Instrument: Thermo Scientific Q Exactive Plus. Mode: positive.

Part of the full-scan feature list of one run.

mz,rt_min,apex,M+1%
357.057,13.45,1.8e6,41
599.115,13.45,1.7e6,-
658.473,13.45,1.7e6,37
571.280,13.45,1.2e6,36
577.133,13.45,1.1e6,-
300.290,13.45,9.6e5,-
642.442,13.45,9.4e5,37
378.570,13.45,6.8e5,-
342.206,13.46,4.0e6,22
792.567,13.46,1.3e6,38
470.350,13.46,1.0e6,45
405.301,13.46,1.0e6,38
730.530,13.46,8.3e5,45
450.204,13.47,2.7e6,-
235.169,13.47,2.1e6,16
433.177,13.47,1.6e6,-
271.227,13.47,1.5e6,-
452.200,13.47,8.0e5,-
565.392,13.47,4.9e5,75
284.331,13.47,4.5e5,-
452.322,13.47,4.3e5,-
748.540,13.49,2.9e6,36
327.214,13.49,2.4e6,17
249.185,13.49,2.0e6,-
305.232,13.49,9.6e5,-
287.221,13.49,8.0e5,-
448.337,13.49,6.8e5,42
604.338,13.49,5.8e5,-
543.378,13.49,5.0e5,76
408.295,13.49,4.9e5,29
338.653,13.49,4.5e5,-
356.222,13.50,3.6e6,27
371.240,13.50,3.3e6,17
146.980,13.50,2.0e6,-
586.415,13.50,1.1e6,-
349.258,13.50,1.1e6,-
438.297,13.50,8.8e5,-
521.365,13.50,7.2e5,63
305.247,13.50,7.1e5,-
295.227,13.50,6.5e5,-
716.478,13.50,4.9e5,40
393.284,13.50,4.4e5,-
630.442,13.50,4.3e5,-
498.363,13.51,3.0e6,19
542.389,13.51,1.8e6,15
415.266,13.51,1.4e6,-
236.201,13.51,9.4e5,-
642.405,13.51,7.5e5,31
665.443,13.51,6.9e5,-
643.463,13.51,6.3e5,-
459.292,13.51,5.8e5,-
804.566,13.51,5.7e5,-
522.373,13.52,6.0e5,-
614.447,13.52,5.9e5,-
499.351,13.52,4.6e5,84
621.417,13.54,1.4e6,-
599.435,13.54,1.2e6,-
312.253,13.54,9.4e5,-
454.388,13.54,8.5e5,31
477.339,13.54,5.9e5,62
675.476,13.54,4.3e5,-
555.410,13.55,3.0e6,-
577.391,13.55,2.9e6,33
570.420,13.55,8.9e5,-
603.334,13.56,3.6e6,34
540.534,13.56,1.3e6,-
338.653,13.56,7.8e5,-
656.457,13.56,4.5e5,-
614.410,13.58,3.8e6,27
478.347,13.58,2.1e6,33
526.394,13.58,2.0e6,25
353.177,13.58,1.8e6,-
394.203,13.58,1.3e6,-
631.450,13.58,9.4e5,63
355.177,13.58,8.9e5,-
225.185,13.58,6.5e5,-
302.268,13.58,5.3e5,-
501.354,13.58,5.1e5,-
109.101,13.58,4.8e5,-
151.096,13.59,4.3e6,-
790.587,13.59,4.1e6,51
456.334,13.59,3.9e6,36
482.369,13.59,2.5e6,-
330.263,13.59,1.9e6,-
289.252,13.59,1.8e6,-
89.060,13.59,1.6e6,-
468.388,13.59,1.5e6,-
271.242,13.59,1.5e6,-
89.058,13.59,1.4e6,-
85.101,13.59,1.3e6,-
85.100,13.59,1.2e6,-
653.965,13.59,9.3e5,-
387.284,13.59,8.4e5,56
385.255,13.59,8.0e5,-
133.086,13.59,8.0e5,-
685.472,13.59,7.0e5,-
447.821,13.59,6.5e5,-
269.209,13.59,5.8e5,-
267.232,13.59,5.8e5,-
773.560,13.59,5.8e5,55
707.454,13.59,5.6e5,47
653.463,13.59,5.1e5,-
603.389,13.59,4.6e5,74
424.362,13.60,1.9e6,-
195.122,13.60,1.8e6,-
380.336,13.60,1.4e6,-
239.149,13.60,1.2e6,-
217.116,13.60,8.3e5,-
97.424,13.60,8.0e5,-
730.493,13.60,4.6e5,-
322.274,13.62,2.9e6,-
438.342,13.62,2.7e6,27
269.247,13.62,2.4e6,-
850.608,13.62,1.4e6,-
272.258,13.62,1.4e6,-
425.808,13.62,1.2e6,-
609.437,13.62,9.2e5,60
436.799,13.62,6.5e5,-
443.298,13.62,6.2e5,-
795.542,13.62,5.1e5,64
587.423,13.63,8.1e5,77
111.522,13.63,4.5e5,-
806.582,13.64,3.9e6,47
412.308,13.64,2.7e6,41
488.357,13.64,2.0e6,27
403.795,13.64,1.0e6,47
394.316,13.64,1.0e6,-
565.410,13.64,8.6e5,64
414.786,13.64,8.3e5,-
444.331,13.66,4.0e6,27
361.234,13.66,3.4e6,23
405.261,13.66,1.8e6,-
227.128,13.66,1.0e6,-
383.279,13.66,1.0e6,-
449.287,13.66,5.7e5,-
543.397,13.67,1.0e6,51
219.174,13.67,7.1e5,-
835.183,13.67,7.0e5,52
366.204,13.67,6.7e5,-
830.228,13.67,6.5e5,-
767.511,13.67,6.2e5,-
381.782,13.67,6.1e5,-
373.269,13.67,5.8e5,-
628.426,13.68,2.2e6,38
510.363,13.68,5.6e5,-
723.486,13.70,8.5e5,44
700.483,13.70,7.9e5,18
644.457,13.70,4.7e5,-
600.431,13.71,9.8e5,27
270.243,13.71,4.9e5,-
314.269,13.71,4.4e5,-
679.459,13.72,1.5e6,36
499.372,13.72,1.3e6,60
556.405,13.72,1.2e6,-
657.478,13.72,1.2e6,38
521.384,13.72,1.1e6,57
470.332,13.72,5.3e5,-
717.518,13.72,4.9e5,-
328.284,13.72,4.6e5,-
788.572,13.73,7.3e5,45
635.433,13.75,3.5e6,36
613.451,13.75,2.8e6,35
572.400,13.75,4.4e5,73
477.358,13.76,1.2e6,63
110.522,13.76,7.7e5,-
500.360,13.76,6.8e5,-
550.387,13.76,6.2e5,67
149.023,13.77,3.4e6,-
279.232,13.77,3.1e6,19
319.224,13.77,2.4e6,18
716.514,13.77,1.5e6,-
478.347,13.77,1.5e6,-
269.247,13.77,8.8e5,-
301.141,13.77,7.6e5,-
205.086,13.77,6.9e5,-
528.373,13.77,6.8e5,69
607.380,13.77,6.6e5,-
214.216,13.79,3.0e6,-
456.334,13.79,3.0e6,57
746.526,13.79,5.2e5,-
506.862,13.79,5.1e5,-
786.201,13.80,4.3e6,45
672.452,13.80,3.0e6,33
791.157,13.80,1.6e6,45
563.354,13.80,8.0e5,-
704.497,13.80,7.2e5,-
862.608,13.80,5.5e5,-
434.321,13.81,4.4e6,48
672.487,13.81,1.6e6,-
341.229,13.83,2.7e6,-
336.274,13.83,2.4e6,-
526.430,13.83,2.4e6,-
412.307,13.83,1.4e6,-
319.248,13.83,1.2e6,-
363.274,13.83,8.8e5,-
281.247,13.83,6.3e5,-
541.537,13.83,6.1e5,-
628.462,13.84,3.7e6,36
385.255,13.84,3.3e6,-
806.582,13.84,2.5e6,44
484.347,13.84,8.7e5,41
644.457,13.84,7.5e5,-
290.269,13.84,6.7e5,-
765.496,13.84,5.9e5,-
482.404,13.85,4.2e6,21
512.378,13.85,2.9e6,28
556.405,13.85,2.0e6,24
344.279,13.85,1.4e6,-
429.282,13.85,1.3e6,-
767.511,13.85,7.1e5,-
682.483,13.85,6.5e5,59
743.514,13.85,4.3e5,-
89.058,13.87,1.3e6,-
85.100,13.87,1.2e6,-
424.818,13.87,1.2e6,-
89.060,13.87,9.6e5,-
660.470,13.87,5.3e5,99
441.830,13.87,4.9e5,-
723.485,13.88,1.5e6,-
473.308,13.88,7.2e5,38
517.333,13.88,6.9e5,-
848.628,13.89,3.3e6,43
679.459,13.89,2.3e6,-
632.399,13.89,1.2e6,-
638.457,13.89,9.1e5,52
545.366,13.89,8.9e5,-
228.232,13.89,8.3e5,-
435.809,13.89,7.1e5,49
688.481,13.89,5.1e5,-
394.352,13.90,2.0e6,-
616.443,13.90,7.3e5,92
416.807,13.90,4.9e5,-
425.319,13.90,4.8e5,-
433.331,13.90,4.8e5,-
635.433,13.92,3.4e6,35
507.368,13.92,1.7e6,50
776.571,13.92,1.3e6,45
613.451,13.92,1.2e6,-
372.289,13.92,6.8e5,-
569.425,13.93,2.6e6,-
686.467,13.93,2.2e6,39
306.272,13.93,2.1e6,-
501.339,13.93,2.0e6,-
414.357,13.93,1.0e6,-
165.112,13.93,8.4e5,-
199.205,13.93,5.9e5,-
350.326,13.93,5.8e5,-
109.101,13.93,5.5e5,-
247.242,13.94,4.4e6,-
655.458,13.94,2.7e6,51
544.347,13.94,2.6e6,35
732.545,13.94,2.5e6,38
213.185,13.94,2.5e6,-
199.169,13.94,2.2e6,-
227.200,13.94,1.9e6,-
185.153,13.94,1.9e6,-
195.174,13.94,1.5e6,-
181.158,13.94,1.5e6,-
600.431,13.94,1.5e6,-
342.300,13.94,1.5e6,-
171.138,13.94,1.4e6,-
153.127,13.94,1.4e6,-
167.143,13.94,1.3e6,-
157.122,13.94,1.1e6,-
139.111,13.94,1.1e6,-
163.148,13.94,1.1e6,-
241.216,13.94,1.0e6,-
380.300,13.94,1.0e6,-
209.190,13.94,1.0e6,-
149.132,13.94,8.9e5,-
95.085,13.94,8.2e5,-
177.164,13.94,7.6e5,-
135.117,13.94,6.8e5,-
143.106,13.94,6.8e5,-
301.273,13.94,6.4e5,-
118.065,13.94,6.3e5,-
83.086,13.94,6.1e5,-
191.179,13.94,5.8e5,-
97.065,13.94,5.8e5,-
485.355,13.96,4.2e6,51
457.312,13.96,4.1e6,27
396.219,13.96,1.7e6,27
758.524,13.96,1.0e6,39
594.431,13.96,9.6e5,68
623.433,13.96,5.1e5,-
500.321,13.97,3.0e6,24
526.430,13.97,1.0e6,-
572.417,13.97,9.9e5,76
454.828,13.97,9.1e5,-
764.478,13.97,5.2e5,39
465.820,13.97,4.9e5,-
556.405,13.98,2.5e6,-
482.404,13.98,2.3e6,-
85.100,13.98,1.7e6,-
97.424,13.98,1.1e6,-
89.058,13.98,6.8e5,-
384.253,14.00,4.1e6,24
413.287,14.00,3.6e6,18
438.378,14.00,3.1e6,26
348.289,14.00,1.9e6,-
864.624,14.00,1.9e6,60
432.815,14.00,1.8e6,-
394.352,14.00,1.5e6,-
85.101,14.00,1.4e6,-
165.112,14.00,1.3e6,-
774.555,14.00,1.1e6,48
720.452,14.00,9.1e5,-
431.276,14.00,6.8e5,-
391.305,14.00,6.7e5,-
436.363,14.00,6.6e5,-
601.420,14.00,5.4e5,-
832.561,14.00,4.7e5,-
550.404,14.01,1.4e6,54
443.807,14.01,1.3e6,-
846.613,14.01,8.0e5,56
110.522,14.01,7.5e5,-
649.449,14.01,5.5e5,-
553.724,14.01,5.3e5,-
434.802,14.01,4.4e5,47
346.271,14.02,4.1e6,23
456.295,14.02,2.4e6,27
421.794,14.02,1.9e6,39
676.426,14.02,1.5e6,37
528.391,14.02,1.5e6,65
461.250,14.02,1.4e6,-
261.242,14.02,6.5e5,-
432.324,14.02,5.6e5,-
579.407,14.02,5.5e5,74
702.499,14.02,5.2e5,-
423.810,14.02,4.7e5,-
825.553,14.02,4.3e5,-
410.803,14.04,1.9e6,43
369.261,14.04,1.8e6,-
506.379,14.04,1.4e6,61
283.224,14.04,9.3e5,-
557.395,14.04,5.6e5,-
730.494,14.05,1.9e6,40
632.400,14.05,1.9e6,39
382.237,14.05,7.9e5,-
228.232,14.05,7.6e5,-
658.472,14.05,6.9e5,30
429.318,14.06,1.5e6,-
781.527,14.06,9.8e5,39
564.295,14.06,7.5e5,-
388.790,14.06,6.9e5,-
380.277,14.06,5.2e5,-
281.247,14.07,3.4e6,-
320.279,14.07,2.6e6,-
316.284,14.07,1.8e6,-
605.422,14.07,1.1e6,-
614.447,14.07,1.0e6,-
218.119,14.07,1.0e6,-
263.237,14.07,9.7e5,-
394.204,14.07,8.3e5,-
440.322,14.07,7.1e5,-
593.329,14.07,4.9e5,-
588.373,14.09,2.5e6,33
737.501,14.09,1.7e6,44
112.018,14.09,1.4e6,-
81.393,14.09,9.5e5,-
429.282,14.09,6.9e5,-
715.519,14.09,4.3e5,-
513.368,14.10,5.7e5,56
110.522,14.10,5.0e5,-
544.347,14.11,4.1e6,32
693.475,14.11,3.5e6,40
818.582,14.11,3.3e6,44
380.300,14.11,2.8e6,20
561.396,14.11,1.8e6,-
671.493,14.11,1.1e6,-
539.414,14.11,8.9e5,-
549.302,14.11,8.4e5,-
430.295,14.11,5.8e5,-
425.214,14.11,4.9e5,-
484.365,14.13,1.2e6,49
774.556,14.13,6.4e5,-
491.355,14.13,6.0e5,49
507.367,14.13,5.8e5,57
711.504,14.13,4.4e5,38
182.985,14.14,2.4e6,5
627.467,14.14,1.7e6,-
485.355,14.14,1.2e6,57
138.995,14.14,6.8e5,-
200.201,14.15,1.1e6,-
524.371,14.15,7.0e5,40
507.270,14.15,5.5e5,-
242.248,14.15,5.0e5,-
505.276,14.17,2.2e6,-
394.316,14.17,2.1e6,24
463.342,14.17,2.0e6,52
730.530,14.17,1.7e6,35
399.271,14.17,1.4e6,29
141.958,14.17,8.7e5,-
336.274,14.17,7.4e5,-
689.493,14.17,4.7e5,114
583.441,14.18,3.7e6,38
441.329,14.18,2.9e6,40
482.368,14.18,2.6e6,-
744.509,14.18,1.4e6,44
614.446,14.18,1.0e6,41
